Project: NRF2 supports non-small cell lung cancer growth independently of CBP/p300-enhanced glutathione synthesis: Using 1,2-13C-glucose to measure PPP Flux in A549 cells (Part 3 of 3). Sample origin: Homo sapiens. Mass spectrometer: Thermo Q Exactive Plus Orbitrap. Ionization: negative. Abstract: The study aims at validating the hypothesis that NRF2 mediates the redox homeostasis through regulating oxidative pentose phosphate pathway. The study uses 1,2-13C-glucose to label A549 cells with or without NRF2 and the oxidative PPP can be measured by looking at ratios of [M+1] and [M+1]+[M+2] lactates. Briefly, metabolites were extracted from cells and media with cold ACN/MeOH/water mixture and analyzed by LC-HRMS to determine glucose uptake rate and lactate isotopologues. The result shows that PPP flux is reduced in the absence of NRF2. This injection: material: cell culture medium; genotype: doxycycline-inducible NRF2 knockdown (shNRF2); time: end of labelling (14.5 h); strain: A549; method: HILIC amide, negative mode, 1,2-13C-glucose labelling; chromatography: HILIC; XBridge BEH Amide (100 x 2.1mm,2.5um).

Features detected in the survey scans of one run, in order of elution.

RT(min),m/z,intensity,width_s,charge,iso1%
0.78,91.029,6.4e5,2,-,-
0.78,118.917,1.0e5,16,-,-
0.79,248.948,9.0e4,5,-,-
0.80,249.100,4.7e5,7,-,-
0.80,122.024,3.4e5,1,-,-
0.80,192.911,1.2e5,14,-,-
0.81,119.016,1.2e6,24,-,-
0.81,273.127,4.8e5,3,2,28
0.81,99.925,1.0e5,12,-,-
0.82,105.959,4.7e5,3,-,-
0.82,122.024,4.4e5,2,-,-
0.82,61.989,9.8e4,4,-,-
0.82,195.905,2.9e5,40,-,-
0.82,295.175,2.2e5,3,-,-
0.82,467.144,7.9e4,4,-,-
0.83,321.211,5.7e5,3,1,18
0.83,350.126,2.5e5,4,-,-
0.83,100.945,1.7e5,2,-,-
0.83,305.010,8.3e4,8,-,-
0.83,465.304,8.1e4,2,-,-
0.83,487.289,7.3e4,2,-,-
0.83,98.948,4.9e5,3,-,-
0.83,473.283,2.6e5,4,1,36
0.83,421.227,1.8e5,3,-,-
0.83,196.903,8.3e4,7,-,-
0.83,572.432,7.6e4,2,-,-
0.84,307.195,3.9e5,3,1,26
0.84,337.206,3.8e5,3,1,19
0.84,439.113,3.1e5,3,1,20
0.84,323.190,1.9e5,3,-,-
0.84,381.232,1.7e5,3,-,-
0.84,309.174,1.1e6,3,1,16
0.84,485.283,1.0e6,3,1,30
0.84,353.201,5.8e5,3,1,18
0.84,236.953,3.6e5,44,-,-
0.84,341.196,1.2e5,3,-,-
0.84,364.141,9.2e4,3,-,-
0.84,117.055,7.4e4,6,-,-
0.84,367.216,7.3e4,4,-,-
0.84,243.123,7.2e4,2,-,-
0.85,277.148,1.7e5,3,-,-
0.85,347.151,9.0e4,3,-,-
0.85,251.132,8.6e4,3,-,-
0.85,299.109,7.7e4,3,-,-
0.85,267.036,7.2e4,2,-,-
0.85,248.944,7.2e4,3,-,-
0.85,194.855,7.0e4,4,-,-
0.85,135.894,1.9e5,5,-,-
0.85,259.955,1.5e5,2,-,-
0.85,132.899,1.0e5,4,-,-
0.85,407.187,7.8e4,2,-,-
0.85,263.128,5.1e5,4,1,20
0.85,340.203,4.8e5,3,1,11
0.85,167.836,3.7e5,5,-,-
0.85,169.833,3.6e5,8,-,-
0.85,397.227,2.4e5,4,1,28
0.85,96.959,2.1e5,4,-,-
0.85,171.831,2.0e5,6,-,-
0.85,533.192,1.3e5,3,-,-
0.85,441.253,1.1e5,2,-,-
0.85,137.891,1.1e5,4,-,-
0.85,276.033,1.0e5,3,-,-
0.85,425.258,7.8e4,4,-,-
0.86,426.968,6.7e5,3,1,11
0.86,170.832,1.4e5,2,-,-
0.86,194.988,9.6e4,3,-,-
0.86,183.011,9.5e4,2,-,-
0.86,393.172,8.5e4,3,-,-
0.86,259.001,7.7e4,3,-,-
0.86,136.891,5.1e5,5,-,-
0.86,161.913,2.4e5,8,-,-
0.86,303.013,2.3e5,19,-,-
0.86,363.221,1.1e5,4,-,-
0.86,220.968,9.6e4,3,-,-
0.86,237.116,8.3e4,3,-,-
0.86,387.026,6.9e4,4,-,-
0.87,187.006,4.9e5,3,-,-
0.87,279.127,2.8e5,4,-,-
0.87,319.231,1.5e5,3,-,-
0.87,188.986,7.6e4,3,-,-
0.87,159.102,7.5e4,11,-,-
0.87,314.995,7.1e4,5,-,-
0.87,601.533,1.5e5,5,1,40
0.87,295.158,1.3e5,3,-,-
0.87,305.023,1.1e5,4,-,-
0.87,162.981,1.0e5,3,-,-
0.87,283.137,7.3e4,3,-,-
0.87,323.014,6.9e4,4,-,-
0.88,158.975,3.7e5,2,-,-
0.88,305.216,1.8e5,3,-,-
0.88,341.161,1.1e5,2,-,-
0.88,183.004,1.0e5,3,-,-
0.88,294.982,9.9e4,8,-,-
0.88,273.017,9.5e4,4,-,-
0.88,293.143,9.1e4,4,-,-
0.88,241.181,8.9e4,8,-,-
0.88,383.051,8.5e4,3,-,-
0.88,79.956,8.3e4,2,-,-
0.88,339.164,8.2e4,3,-,-
0.88,291.007,8.0e4,3,-,-
0.88,294.063,7.2e4,4,-,-
0.88,321.174,3.4e5,3,1,19
0.88,307.159,3.2e5,3,1,27
0.88,335.190,9.7e4,3,-,-
0.88,325.148,7.6e4,2,-,-
0.89,100.932,4.1e5,4,-,-
0.89,281.983,1.1e5,3,-,-
0.89,172.142,7.0e4,10,-,-
0.89,91.021,6.1e5,1,-,-
0.89,172.991,1.6e5,3,-,-
0.89,277.184,8.5e4,3,-,-
0.89,253.075,1.4e5,11,-,-
0.89,291.200,1.3e5,3,-,-
0.89,115.920,1.2e5,7,-,-
0.89,148.905,1.1e5,2,-,-
0.89,182.009,9.1e4,3,-,-
0.90,250.145,3.3e5,3,1,24
0.90,281.143,3.0e5,3,-,-
0.90,377.283,1.1e5,3,-,-
0.90,241.011,9.2e4,5,-,-
0.90,146.986,7.8e4,3,-,-
0.90,413.854,7.7e4,3,-,-
0.90,183.102,7.1e4,2,-,-
0.90,529.463,8.7e5,3,1,45
0.90,249.101,5.0e5,3,-,-
0.90,681.297,4.2e5,3,-,-
0.90,190.883,4.1e5,3,-,-
0.90,519.405,2.9e5,3,1,34
0.90,698.287,2.5e5,3,-,-
0.90,471.943,2.5e5,7,-,-
0.90,247.979,1.5e5,3,-,-
0.90,341.179,1.1e5,2,-,-
0.90,545.458,1.1e5,2,-,-
0.90,62.003,7.0e4,5,-,-
0.91,564.345,9.4e5,3,1,38
0.91,349.251,2.6e5,3,-,-
0.91,479.374,2.4e5,3,1,36
0.91,678.298,2.2e5,3,-,-
0.91,280.945,1.8e5,2,-,-
0.91,327.164,1.6e5,3,-,-
0.91,431.139,1.5e5,3,-,-
0.91,516.406,1.5e5,2,-,-
0.91,605.479,1.5e5,2,1,59
0.91,447.135,1.1e5,4,-,-
0.91,259.936,1.0e5,5,-,-
0.91,671.268,9.9e4,2,-,-
0.91,213.015,9.2e4,2,-,-
0.91,543.443,8.6e4,2,-,-
0.91,580.340,8.1e4,3,-,-
0.91,508.282,7.8e4,2,-,-
0.91,91.029,6.9e5,93,1,8
0.91,77.258,1.1e5,1,-,-
0.91,249.153,8.1e4,3,-,-
0.92,192.883,3.4e5,3,-,-
0.92,257.939,2.4e5,5,-,-
0.92,489.395,1.7e5,3,1,40
0.92,346.177,1.1e5,3,-,-
0.92,360.299,1.0e5,3,-,-
0.92,621.474,9.1e4,2,-,-
0.92,248.948,8.7e4,7,-,-
0.92,655.159,7.7e4,2,-,-
0.92,248.847,5.3e5,8,-,-
0.92,213.963,3.4e5,3,-,-
0.92,146.907,3.4e5,4,-,-
0.92,533.421,1.9e5,3,-,-
0.92,148.906,1.8e5,3,-,-
0.92,144.991,1.6e5,3,-,-
0.92,513.220,1.4e5,2,1,42
0.92,200.999,1.4e5,7,-,-
0.92,682.300,1.4e5,3,-,-
0.92,248.952,1.4e5,6,-,-
0.92,127.050,1.3e5,8,-,-
0.92,249.002,1.1e5,3,-,-
0.92,227.059,1.0e5,4,-,-
0.92,395.390,9.3e4,3,-,-
0.92,209.004,9.1e4,6,-,-
0.92,144.922,9.1e4,3,-,-
0.92,581.141,7.9e4,2,-,-
0.93,527.235,4.1e5,2,1,43
0.93,376.286,2.8e5,3,-,-
0.93,595.542,2.1e5,3,1,36
0.93,353.343,1.9e5,2,-,-
0.93,511.277,1.6e5,3,-,-
0.93,381.374,1.6e5,3,-,-
0.93,423.312,1.2e5,1,-,-
0.93,321.220,1.1e5,4,-,-
0.93,595.102,1.0e5,3,-,-
0.93,248.998,9.9e4,6,-,-
0.93,155.873,9.8e4,4,-,-
0.93,162.902,8.8e4,2,-,-
0.93,360.193,8.5e4,2,-,-
0.93,211.097,8.0e4,3,-,-
0.93,339.327,8.1e5,3,1,23
0.93,359.296,4.4e5,3,-,-
0.93,367.358,3.0e5,3,1,25
0.93,235.064,2.9e5,3,-,-
0.93,521.083,2.5e5,4,-,-
0.93,325.311,2.5e5,3,-,-
0.93,354.855,1.9e5,3,-,-
0.93,425.364,1.5e5,3,-,-
0.93,356.852,1.2e5,2,-,-
0.93,197.963,1.1e5,2,-,-
0.93,598.516,1.1e5,2,-,-
0.93,350.861,8.6e4,2,-,-
0.93,409.406,8.5e4,2,-,-
0.93,185.081,7.5e4,2,-,-
0.93,415.853,7.4e4,3,-,-
0.93,208.072,7.1e4,4,-,-
0.93,311.296,1.2e6,3,1,23
0.93,166.040,1.0e6,4,-,-
0.93,149.009,6.5e5,5,-,-
0.93,388.816,2.5e5,2,-,-
0.93,386.819,2.5e5,2,-,-
0.93,352.858,2.2e5,2,-,-
0.93,363.184,1.7e5,2,-,-
0.93,390.813,1.5e5,3,-,-
0.93,425.307,1.4e5,1,-,-
0.93,127.075,1.3e5,11,-,-
0.93,183.138,1.2e5,21,-,-
0.93,381.029,1.1e5,2,-,-
0.93,316.908,1.1e5,2,-,-
0.93,467.214,1.1e5,3,-,-
0.93,384.822,1.1e5,1,-,-
0.93,439.379,1.0e5,3,-,-
0.93,169.086,9.1e4,4,-,-
0.93,120.015,8.4e4,10,-,-
0.93,699.291,8.2e4,3,-,-
0.93,337.275,7.4e4,1,-,-
0.94,351.185,4.1e5,3,1,18
0.94,132.867,2.7e5,14,-,-
0.94,426.877,1.8e5,2,-,-
0.94,195.138,1.4e5,4,-,-
0.94,226.061,1.4e5,3,-,-
0.94,488.895,1.2e5,2,-,-
0.94,581.049,1.1e5,4,-,-
0.94,180.041,9.2e4,6,-,-
0.94,433.102,7.8e4,1,-,-
0.94,388.156,9.7e5,2,1,28
0.94,239.129,5.9e5,4,1,14
0.94,369.301,3.4e5,4,-,-
0.94,428.874,3.0e5,3,-,-
0.94,430.871,2.8e5,2,-,-
0.94,318.905,1.4e5,3,-,-
0.94,432.868,1.2e5,2,-,-
0.94,209.118,1.1e5,2,-,-
0.94,473.385,9.4e4,4,-,-
0.95,242.176,1.2e6,3,1,16
0.95,233.155,7.4e5,3,1,19
0.95,68.994,6.7e5,3,-,-
0.95,297.280,5.0e5,3,1,24
0.95,343.170,4.4e5,3,1,22
0.95,390.240,2.9e5,3,-,-
0.95,74.989,2.0e5,4,-,-
0.95,264.161,1.7e5,2,-,-
0.95,275.166,1.4e5,2,-,-
0.95,419.052,1.4e5,3,-,-
0.95,309.280,1.3e5,4,-,-
0.95,320.902,1.3e5,2,-,-
0.95,323.171,1.2e5,2,-,-
0.95,445.085,1.1e5,3,-,-
0.95,132.922,8.7e4,3,-,-
0.95,562.874,7.6e4,5,-,-
0.95,329.270,5.5e5,3,1,24
0.95,282.252,4.1e5,4,-,-
0.95,93.000,3.2e5,3,-,-
0.95,277.166,2.9e5,3,-,-
0.95,70.816,2.8e5,3,-,-
0.95,567.536,2.7e5,2,-,-
0.95,381.196,2.6e5,3,-,-
0.95,421.299,2.5e5,3,-,-
0.95,92.020,2.4e5,3,-,-
0.95,167.019,2.4e5,2,-,-
0.95,381.241,2.0e5,3,-,-
0.95,399.323,1.8e5,3,-,-
0.95,337.187,1.7e5,3,-,-
0.95,158.126,1.6e5,4,-,-
0.95,227.165,1.4e5,4,-,-
0.95,383.317,1.4e5,3,-,-
0.95,441.253,1.2e5,2,-,-
0.95,449.044,1.0e5,5,-,-
0.96,433.066,2.3e5,4,-,-
0.96,431.033,2.3e5,4,-,-
0.96,371.259,2.2e5,3,-,-
0.96,326.270,2.1e5,3,-,-
0.96,343.286,2.0e5,4,-,-
0.96,221.154,1.8e5,3,-,-
0.96,211.133,1.6e5,4,-,-
0.96,61.019,1.6e5,2,-,-
0.96,397.333,1.5e5,4,-,-
0.96,173.118,1.5e5,5,-,-
0.96,359.084,1.4e5,2,-,-
0.96,201.113,1.3e5,3,-,-
0.96,422.257,1.3e5,3,-,-
0.96,411.348,9.9e4,4,-,-
0.96,451.152,9.9e4,3,-,-
0.96,176.997,9.5e4,6,-,-
0.96,282.995,8.3e4,3,-,-
0.96,447.064,1.3e6,4,-,-
0.96,488.238,9.2e5,3,1,34
0.96,539.505,3.7e5,2,1,39
0.96,357.014,2.9e5,3,-,-
0.96,393.268,1.7e5,3,-,-
0.96,279.161,1.5e5,4,-,-
0.96,270.995,1.4e5,2,-,-
0.96,116.971,9.6e4,4,-,-
0.96,212.129,8.9e4,2,-,-
0.97,126.904,1.1e6,3,-,-
0.97,337.236,8.7e5,3,1,22
0.97,365.267,7.7e5,3,1,25
0.97,658.517,7.5e5,2,1,39
0.97,448.064,6.4e5,4,-,-
0.97,225.007,4.8e5,4,-,-
0.97,417.322,4.1e5,3,-,-
0.97,186.113,3.8e5,3,-,-
0.97,301.239,3.7e5,3,1,32
0.97,359.048,3.7e5,3,1,25
0.97,449.062,3.2e5,4,-,-
0.97,261.813,3.0e5,3,-,-
0.97,323.221,2.9e5,3,-,-
0.97,495.300,2.8e5,2,-,-
0.97,225.149,2.8e5,2,-,-
0.97,300.026,2.7e5,4,-,-
0.97,507.031,2.2e5,4,1,49
0.97,207.139,2.1e5,3,-,-
0.97,484.783,1.9e5,3,-,-
0.97,403.289,1.9e5,3,-,-
0.97,341.270,1.8e5,3,-,-
0.97,523.332,1.6e5,2,-,-
0.97,358.993,1.5e5,5,-,-
0.97,439.265,1.4e5,3,-,-
0.97,254.221,1.2e5,3,-,-
0.97,522.083,1.0e5,4,-,-
0.97,61.032,9.9e4,8,-,-
0.97,630.486,9.3e5,2,1,44
0.97,277.145,6.2e5,3,1,22
0.97,249.100,5.4e5,5,-,-
0.97,410.222,5.3e5,3,-,-
0.97,417.251,4.0e5,3,1,34
0.97,389.077,4.0e5,3,-,-
0.97,193.090,3.6e5,2,-,-
0.97,315.254,3.5e5,3,-,-
0.97,259.813,3.4e5,3,-,-
0.97,63.808,3.2e5,3,-,-
0.97,267.233,3.0e5,3,-,-
0.97,389.291,2.9e5,3,-,-
0.97,511.474,2.3e5,2,-,-
0.97,155.070,2.1e5,10,-,-
0.97,588.231,1.3e5,2,-,-
0.97,209.012,1.3e5,3,-,-
0.97,365.236,1.3e5,3,-,-
0.97,286.990,1.2e5,3,-,-
0.97,95.980,1.2e5,6,-,-
0.97,355.158,9.7e4,3,-,-
0.97,385.307,9.6e4,2,-,-
0.97,284.423,9.1e4,3,-,-
0.97,295.086,8.3e4,3,-,-
0.97,279.233,2.9e5,3,-,-
0.97,433.012,2.6e5,3,-,-
0.97,301.023,2.5e5,4,-,-
0.97,390.848,2.0e5,15,-,-
0.97,345.032,2.0e5,2,-,-
0.97,203.111,1.9e5,3,-,-
0.97,353.210,1.9e5,3,-,-
0.97,187.097,1.9e5,4,-,-
0.97,413.222,1.8e5,3,-,-
0.97,482.783,1.4e5,4,-,-
0.97,295.155,1.3e5,3,-,-
0.97,191.107,1.3e5,3,-,-
0.97,62.003,1.0e5,9,-,-
0.97,225.113,1.0e5,2,-,-
0.97,226.007,8.2e4,4,-,-
0.98,299.044,1.1e6,3,1,15
0.98,237.149,7.9e5,3,1,11
0.98,285.065,3.7e5,2,-,-
0.98,375.024,3.1e5,3,-,-
0.98,118.926,2.8e5,8,-,-
0.98,142.974,2.0e5,2,-,-
0.98,412.219,1.8e5,3,-,-
0.98,496.302,1.5e5,2,-,-
0.98,159.914,1.5e5,4,-,-
0.98,561.487,1.1e5,2,-,-
0.98,173.081,1.1e5,4,-,-
0.98,194.988,1.1e5,3,-,-
0.98,194.996,1.0e5,2,-,-
0.98,315.058,9.6e5,3,1,24
0.98,253.217,5.5e5,3,-,-
0.98,375.042,4.7e5,5,-,-
0.98,166.014,2.6e5,7,-,-
0.98,243.053,1.9e5,2,-,-
0.98,433.317,1.9e5,3,-,-
0.98,235.134,1.8e5,3,-,-
0.98,177.091,1.5e5,2,-,-
0.98,258.242,1.5e5,2,-,-
0.98,327.254,1.4e5,5,-,-
0.98,294.982,1.3e5,4,-,-
0.98,283.228,1.2e5,5,-,-
0.99,171.102,4.7e5,4,-,-
0.99,492.181,2.9e5,3,-,-
0.99,149.994,2.5e5,75,-,-
0.99,305.082,2.2e5,3,-,-
